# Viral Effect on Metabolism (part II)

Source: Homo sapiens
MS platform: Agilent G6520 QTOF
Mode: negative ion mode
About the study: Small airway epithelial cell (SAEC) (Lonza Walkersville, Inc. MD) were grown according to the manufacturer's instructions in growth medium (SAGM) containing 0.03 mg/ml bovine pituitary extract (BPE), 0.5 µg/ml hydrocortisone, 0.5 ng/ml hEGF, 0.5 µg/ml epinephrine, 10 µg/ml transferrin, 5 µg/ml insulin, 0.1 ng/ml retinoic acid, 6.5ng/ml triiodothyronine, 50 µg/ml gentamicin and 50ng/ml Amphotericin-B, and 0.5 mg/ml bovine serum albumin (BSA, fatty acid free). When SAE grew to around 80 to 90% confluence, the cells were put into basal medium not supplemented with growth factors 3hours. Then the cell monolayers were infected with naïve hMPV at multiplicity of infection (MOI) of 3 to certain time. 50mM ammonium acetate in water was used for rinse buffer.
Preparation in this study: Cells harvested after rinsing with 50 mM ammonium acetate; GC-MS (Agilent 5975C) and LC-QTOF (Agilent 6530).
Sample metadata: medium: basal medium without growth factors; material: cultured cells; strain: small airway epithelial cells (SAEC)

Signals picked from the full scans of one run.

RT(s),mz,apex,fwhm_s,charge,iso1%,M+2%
184,397.226,1.0e4,10,1,26,-
184,441.252,5.1e3,11,1,27,-
185,353.200,2.1e4,9,1,21,10
185,280.983,4.2e3,21,-,-,-
186,309.174,3.2e4,9,1,15,-
186,299.132,2.0e4,9,1,19,9
186,450.261,8.0e3,14,1,28,-
187,651.289,4.9e3,10,1,37,-
188,279.163,7.3e3,10,1,15,-
191,265.148,6.9e4,10,1,16,6
191,285.100,1.9e4,363,-,-,-
191,607.262,1.4e4,9,1,28,13
191,339.199,1.2e4,10,1,25,-
192,393.372,9.9e3,10,1,28,-
193,248.973,1.9e4,60,-,-,-
193,230.987,5.0e3,48,-,-,-
194,367.357,1.6e4,11,1,28,-
194,303.199,9.4e3,10,1,19,-
194,400.201,4.8e3,10,-,-,-
195,325.184,5.8e4,9,1,21,7
195,667.299,9.3e3,11,1,40,18
198,365.341,1.8e4,11,1,31,-
199,311.168,6.5e4,10,1,22,7
199,653.283,1.0e4,11,1,35,15
199,339.326,6.6e3,12,1,28,-
200,446.223,4.5e3,11,-,-,-
202,367.105,5.8e4,26,1,14,-
202,529.157,1.5e4,59,1,24,-
202,366.108,1.4e4,25,-,-,-
203,399.110,1.3e4,55,1,22,-
203,275.168,8.3e3,13,1,16,-
205,297.151,3.6e4,12,1,22,7
205,472.202,2.2e4,48,1,22,7
205,337.310,1.1e4,12,1,26,-
205,639.269,5.6e3,12,1,41,18
206,215.033,2.1e4,80,-,-,-
206,499.362,4.4e3,12,1,31,-
207,130.087,1.9e5,43,1,8,-
207,311.294,6.1e3,13,1,25,-
207,335.294,4.3e3,10,-,-,-
207,355.285,4.2e3,10,-,-,-
208,223.101,5.2e3,8,-,-,-
209,134.047,3.4e5,31,1,8,-
209,310.148,1.6e4,38,-,-,-
209,333.278,5.5e3,10,1,30,-
210,915.594,5.1e3,15,1,57,33
210,913.579,4.8e3,15,1,65,-
211,209.083,1.9e4,11,-,-,-
211,217.030,7.8e3,81,-,-,-
212,887.565,1.9e5,15,1,48,-
212,309.279,1.5e4,12,1,25,-
213,885.549,8.3e4,14,1,52,-
213,883.532,1.3e4,15,1,52,-
213,299.258,6.5e3,14,-,-,-
213,249.023,5.8e3,12,-,-,-
214,873.578,8.1e3,16,1,52,47
214,871.565,5.5e3,15,1,51,-
215,307.263,1.3e4,13,1,23,-
216,59.015,1.6e4,146,-,-,-
216,305.248,1.5e4,13,1,22,-
218,283.264,3.6e5,13,1,19,2
218,863.562,9.4e4,16,1,40,13
218,859.533,8.1e4,15,1,50,-
218,845.551,1.0e4,17,1,51,-
218,463.324,4.1e3,13,1,36,-
218,509.347,4.0e3,14,-,-,-
219,861.549,2.1e5,14,1,48,-
219,857.517,1.4e4,14,1,48,-
219,847.561,1.1e4,16,1,48,43
219,297.243,1.0e4,31,-,-,-
219,180.060,7.0e3,29,-,-,-
219,298.142,4.3e3,25,-,-,-
220,328.227,7.3e3,11,-,-,-
222,281.249,2.3e5,13,1,20,-
222,89.025,2.5e4,43,1,4,-
222,143.035,5.5e3,40,-,-,-
223,835.533,1.4e5,15,1,43,13
223,179.056,8.6e4,29,-,-,-
223,821.547,1.2e4,14,1,44,18
223,113.024,1.1e4,90,-,-,-
224,296.135,1.5e5,25,1,14,-
224,833.518,1.5e5,14,1,47,-
224,831.501,1.6e4,14,1,48,-
224,386.272,9.7e3,15,1,29,13
224,269.247,8.0e3,15,-,-,-
224,819.533,7.5e3,15,1,51,-
224,71.015,4.4e3,57,-,-,-
225,279.233,2.9e4,13,1,20,-
226,161.045,9.1e3,31,1,9,-
227,807.502,5.4e4,14,1,45,20
227,271.228,1.5e4,14,-,-,-
227,793.520,7.2e3,15,-,-,-
228,805.486,1.7e4,14,1,46,-
228,384.257,8.4e3,15,1,31,-
228,101.024,5.2e3,39,-,-,-
229,267.232,5.6e3,15,-,-,-
230,255.233,3.2e5,13,1,17,2
230,481.317,4.6e3,14,1,37,-
231,251.202,5.7e3,16,1,18,-
231,779.469,4.4e3,14,1,51,-
233,269.148,4.6e3,36,-,-,-
234,253.217,7.7e4,14,1,19,-
234,358.241,2.3e4,15,1,22,9
234,1040.039,1.6e4,4,1,32,-
234,955.971,1.3e4,4,1,21,-
234,1176.236,1.1e4,4,1,35,-
236,241.217,1.9e4,15,1,21,-
236,700.357,5.7e3,16,1,43,19
237,343.114,1.9e4,24,-,-,-
237,509.287,1.6e4,18,1,31,-
240,336.250,9.8e3,52,-,-,-
241,198.075,7.3e3,75,-,-,-
243,227.202,4.4e4,17,1,19,3
243,269.215,5.2e3,14,1,25,-
245,193.054,1.3e4,334,-,-,-
245,225.186,6.8e3,18,1,22,-
246,329.145,9.2e3,52,-,-,-
247,247.045,5.2e3,76,-,-,-
250,328.143,4.8e4,53,-,-,-
251,213.186,4.4e3,21,-,-,-
252,116.072,2.2e6,58,1,6,-
252,255.132,3.8e4,55,1,14,-
252,496.143,7.9e3,67,1,23,-
252,156.064,6.8e3,65,-,-,-
253,271.104,1.4e4,57,-,-,-
255,597.247,1.2e4,50,-,-,-
255,299.258,5.3e3,19,-,-,-
255,561.165,4.1e3,55,-,-,-
256,480.168,2.9e4,64,-,-,-
256,118.076,1.4e4,57,-,-,-
257,458.187,4.8e5,48,1,19,4
258,377.085,2.0e5,65,1,14,36
258,613.221,4.9e3,52,1,29,19
259,481.172,6.2e3,64,1,30,-
260,199.170,1.3e4,21,1,16,-
260,380.085,1.1e4,71,-,-,-
261,822.285,1.5e4,43,1,37,14
262,838.259,5.7e3,43,1,35,19
264,209.069,5.2e3,250,1,16,-
265,207.069,9.4e4,334,-,-,-
268,208.071,1.4e4,334,-,-,-
271,185.154,4.7e3,23,-,-,-
272,1069.305,4.3e3,32,-,-,-
273,171.139,1.1e4,28,1,14,-
274,341.109,9.9e5,61,1,13,3
274,683.224,3.3e5,38,1,26,8
274,456.171,1.3e4,45,1,24,-
274,743.173,4.4e3,46,-,-,-
276,705.206,4.5e4,36,1,29,9
276,721.180,1.3e4,36,1,29,16
277,239.078,4.0e3,37,-,-,-
278,401.129,8.0e4,27,1,17,5
278,423.109,6.3e3,22,-,-,-
279,506.187,1.3e4,15,1,26,9
279,741.183,5.6e3,46,-,-,-
282,253.121,5.3e3,27,-,-,-
283,399.070,4.1e3,46,-,-,-
285,404.103,4.3e4,58,1,15,-
285,164.072,4.0e4,32,-,-,-
285,114.056,3.6e4,61,-,-,-
285,1153.717,5.1e3,31,1,50,-
286,157.123,2.4e4,34,1,12,-
286,545.197,2.4e4,16,1,27,-
286,490.158,1.2e4,13,1,27,-
287,567.179,4.1e3,17,1,31,-
288,225.075,5.2e3,9,-,-,-
288,165.075,4.8e3,31,-,-,-
289,1151.706,8.4e3,32,1,67,-
290,148.044,2.0e4,38,1,9,-
296,143.107,4.6e3,71,-,-,-
298,203.082,1.0e5,30,-,-,-
298,129.056,3.4e4,53,-,-,-
298,138.019,4.5e3,16,-,-,-
300,225.070,8.7e3,31,-,-,-
301,204.085,1.4e4,29,-,-,-
301,415.152,4.8e3,31,1,32,-
304,599.319,6.5e3,35,1,31,13
318,840.574,1.0e4,19,1,50,-
318,842.589,9.5e3,21,1,48,-
318,838.558,6.2e3,20,1,54,-
319,836.540,4.2e3,21,1,52,-
321,816.570,6.5e3,24,1,38,-
322,177.042,7.1e3,324,-,-,-
325,812.543,2.5e4,23,1,49,-
326,814.557,2.0e4,23,1,44,-
330,810.526,1.3e4,27,1,48,-
334,115.041,5.8e3,65,-,-,-
335,788.543,1.1e5,27,1,44,12
336,808.510,5.1e3,31,-,-,-
339,786.528,7.0e4,27,1,46,-
341,784.511,8.9e3,28,1,48,-
346,782.494,5.5e3,31,-,-,-
349,746.530,4.1e3,29,-,-,-
350,760.512,7.8e4,27,1,44,12
350,61.989,4.1e3,103,-,-,-
354,758.496,2.8e4,27,1,44,-
355,135.031,8.7e3,44,-,-,-
358,242.176,6.2e3,100,1,19,-
366,732.481,1.4e4,29,1,43,19
367,248.972,1.6e4,258,-,-,-
382,172.958,1.0e4,134,-,-,-
382,503.161,8.3e3,64,-,-,-
384,267.074,1.3e4,53,1,16,-
384,233.045,9.5e3,115,-,-,-
386,285.046,5.3e3,181,-,-,-
386,274.054,4.1e3,119,-,-,-
388,271.084,4.1e3,208,-,-,-
389,247.047,1.5e4,118,-,-,-
390,154.947,6.7e3,128,-,-,-
391,180.066,1.5e4,60,-,-,-
395,249.031,8.2e3,122,-,-,-
414,183.017,8.0e3,63,-,-,-
421,147.066,7.0e3,68,-,-,-
423,329.086,2.6e4,42,-,-,-
424,146.064,4.7e4,86,-,-,-
427,127.051,7.2e4,72,-,-,-
427,128.037,2.3e4,74,-,-,-
428,145.062,8.1e5,73,-,-,-
429,109.041,7.5e3,63,-,-,-
430,497.136,9.1e3,47,1,21,16
438,357.131,1.8e4,68,-,-,-
448,351.070,5.5e3,64,1,18,-
456,481.162,3.0e4,57,1,20,-
457,649.214,9.2e3,48,-,-,-
462,313.112,1.4e5,65,1,13,-
463,118.051,1.3e4,87,-,-,-
463,343.094,9.7e3,71,-,-,-
463,263.033,5.2e3,50,-,-,-
465,335.094,3.3e4,33,1,14,3
465,503.144,1.7e4,27,1,20,6
465,525.126,8.3e3,23,-,-,-
465,286.101,8.3e3,86,-,-,-
466,167.043,7.9e4,50,1,7,1
466,982.993,6.4e4,4,1,20,3
466,1176.235,9.2e3,4,1,38,-
466,671.196,6.6e3,24,1,28,-
467,357.076,1.8e4,26,-,-,-
468,273.008,8.4e3,25,-,-,-
468,397.070,5.6e3,21,1,17,-
468,375.119,4.2e3,52,-,-,-
470,176.983,4.5e3,71,-,-,-
474,561.103,4.3e3,20,1,24,47
476,539.120,7.8e3,20,1,19,42
478,371.070,1.6e4,35,1,16,39
478,322.112,7.4e3,37,-,-,-
478,415.034,4.4e3,23,-,-,-
479,393.052,7.6e3,29,-,-,-
481,257.073,1.1e4,34,-,-,-
482,249.042,1.2e4,57,-,-,-
482,597.078,4.0e3,24,1,23,-
483,226.999,4.0e3,35,-,-,-
486,431.024,7.6e3,31,-,-,-
487,225.002,1.1e4,36,1,9,-
489,227.064,3.2e4,50,-,-,-
489,429.028,1.1e4,30,1,16,-
491,488.983,7.2e3,26,1,15,31
492,282.961,4.5e3,35,-,-,-
493,604.901,5.0e3,23,-,-,-
494,203.020,6.5e4,35,1,6,34
494,546.942,6.8e3,23,-,-,-
495,486.986,7.1e3,24,1,17,-
496,320.935,6.9e3,25,-,-,-
496,544.949,5.7e3,23,-,-,-
497,262.977,6.1e3,30,-,-,-
498,378.892,7.3e3,24,-,-,-
498,318.937,6.3e3,26,-,-,-
498,376.895,6.0e3,23,-,-,-
499,436.850,4.8e3,24,-,-,-
499,380.894,4.4e3,27,-,-,-
500,260.978,9.3e3,31,1,9,-
502,92.928,1.0e4,39,-,-,-
504,212.020,7.4e3,77,-,-,-
505,309.072,6.8e3,52,1,15,-
507,94.925,6.7e3,43,-,-,-
510,463.100,7.1e3,18,1,20,39
510,268.800,4.9e3,27,-,-,-
511,521.058,5.6e3,18,1,23,-
514,405.141,7.8e3,21,1,18,13
518,376.986,5.0e3,94,1,15,-
529,374.989,6.9e3,96,-,-,-
529,579.166,4.0e3,39,-,-,-
530,1193.210,4.3e3,16,-,-,-
531,317.031,1.7e4,99,1,13,-
533,577.110,4.1e3,48,-,-,-
541,414.141,7.8e3,46,-,-,-
542,155.064,6.3e3,82,-,-,-
544,392.159,1.2e4,45,-,-,-
545,154.062,7.5e4,82,-,-,-
552,116.972,1.0e4,106,-,-,-
559,173.104,2.4e4,68,1,9,-
560,131.046,6.1e3,48,-,-,-
562,131.081,6.1e3,62,-,-,-
565,185.993,5.0e3,62,-,-,-
565,118.969,4.0e3,106,-,-,-
568,411.201,5.3e3,78,1,21,-
570,991.084,8.1e3,86,-,-,-
571,588.836,4.4e3,59,-,-,-
574,788.961,9.4e3,85,-,-,-
574,848.917,5.1e3,85,-,-,-
576,530.877,6.6e3,58,-,-,-
577,268.800,5.2e3,50,-,-,-
578,468.924,1.8e4,67,-,-,-
579,472.919,1.2e4,67,1,14,-
579,732.999,9.0e3,84,-,-,-
579,1049.043,6.1e3,84,-,-,-
580,846.920,5.7e3,86,-,-,-
580,786.964,5.5e3,86,-,-,-
580,586.839,5.2e3,61,-,-,-
581,412.963,2.8e4,71,-,-,-
581,414.961,1.0e4,73,-,-,-
582,528.880,9.2e3,61,-,-,-
582,790.958,6.7e3,85,1,25,-
583,356.007,4.6e3,78,-,-,-
583,1051.040,4.4e3,84,1,34,-
584,353.007,5.6e4,83,-,-,-
584,410.966,2.7e4,75,1,11,-
584,673.044,2.4e4,84,1,25,-
584,470.921,2.3e4,67,-,-,-
584,298.049,1.7e4,81,-,-,-
584,357.006,8.4e3,87,-,-,-
585,935.122,5.4e3,84,-,-,-
586,526.883,5.9e3,55,-,-,-
587,296.052,4.3e4,82,-,-,-
587,261.059,6.7e3,110,-,-,-
587,989.086,5.8e3,86,-,-,-
587,957.969,4.4e3,62,-,-,-
588,731.002,1.5e4,84,-,-,-
588,729.005,1.1e4,82,-,-,-
588,617.082,8.7e3,84,-,-,-
589,675.041,1.0e4,83,-,-,-
589,354.010,6.3e3,79,-,-,-
590,671.046,2.2e4,83,1,22,-
590,247.040,1.8e4,124,-,-,-
591,295.050,4.3e5,82,-,-,-
591,613.087,4.3e4,84,-,-,-
591,355.005,3.9e4,83,-,-,-
591,616.087,7.5e3,83,-,-,-
592,297.047,1.6e5,82,-,-,-
593,931.128,9.7e3,85,-,-,-
594,955.971,1.3e4,63,1,21,-
594,614.090,9.7e3,84,-,-,-
595,615.085,3.5e4,83,-,-,-
595,993.081,4.8e3,86,-,-,-
596,555.129,6.9e4,86,-,-,-
596,299.046,8.2e3,84,-,-,-
596,877.164,4.8e3,83,1,30,-
597,187.042,7.7e4,23,1,7,2
597,186.045,1.8e4,22,-,-,-
597,146.983,1.3e4,57,-,-,-
597,1010.027,5.9e3,49,-,-,-
597,148.981,5.0e3,45,-,-,-
598,557.126,3.0e4,86,1,21,-
598,89.025,6.7e3,64,-,-,-
598,115.021,4.3e3,29,-,-,-
599,873.169,1.8e4,84,1,31,86
599,933.125,1.1e4,85,-,-,-
600,556.131,1.5e4,86,-,-,-
600,1133.250,8.3e3,83,1,42,97
600,1193.206,6.1e3,84,1,39,-
600,201.037,6.0e3,13,-,-,-
601,815.210,4.2e4,83,1,32,51
601,171.027,1.5e4,39,-,-,-
601,319.028,6.8e3,94,-,-,-
601,407.063,6.7e3,12,1,15,44
601,1191.209,4.7e3,84,1,47,-
603,1075.292,1.4e4,23,1,50,63
603,377.051,1.1e4,94,1,15,40
603,431.106,4.8e3,12,-,-,-
604,349.104,2.7e4,14,1,17,7
604,371.086,5.7e3,10,-,-,-
604,459.053,4.2e3,13,1,19,49
605,577.111,1.0e4,13,1,21,-
605,837.192,5.6e3,13,1,38,-
605,609.183,4.9e3,10,1,25,-
605,637.125,4.7e3,8,1,22,41
612,320.096,2.9e4,28,-,-,-
613,661.175,1.3e4,22,1,31,-
613,403.095,4.2e3,27,-,-,-
614,497.171,6.7e5,54,1,20,11
614,757.252,1.1e5,30,-,-,-
614,995.351,9.2e3,24,1,46,34
614,743.178,4.7e3,23,1,32,-
615,235.076,8.1e3,32,1,19,-
616,237.091,4.7e6,29,1,10,5
616,475.189,2.3e5,26,1,22,12
616,1017.333,6.5e4,25,1,43,29
616,579.173,3.6e4,23,1,24,16
616,601.155,1.6e4,25,-,-,-
616,321.092,1.4e4,27,-,-,-
617,758.254,3.4e4,30,1,62,-
617,839.252,9.5e3,19,-,-,-
617,780.236,8.3e3,22,-,-,-
618,319.094,2.3e5,28,-,-,-
618,401.096,5.2e4,29,1,16,-
618,136.007,7.4e3,29,-,-,-
619,483.099,1.7e4,30,-,-,-
619,1039.315,1.2e4,21,1,42,-
619,513.143,7.1e3,36,-,-,-
620,779.234,2.5e4,22,-,-,-
620,648.194,7.1e3,27,1,31,-
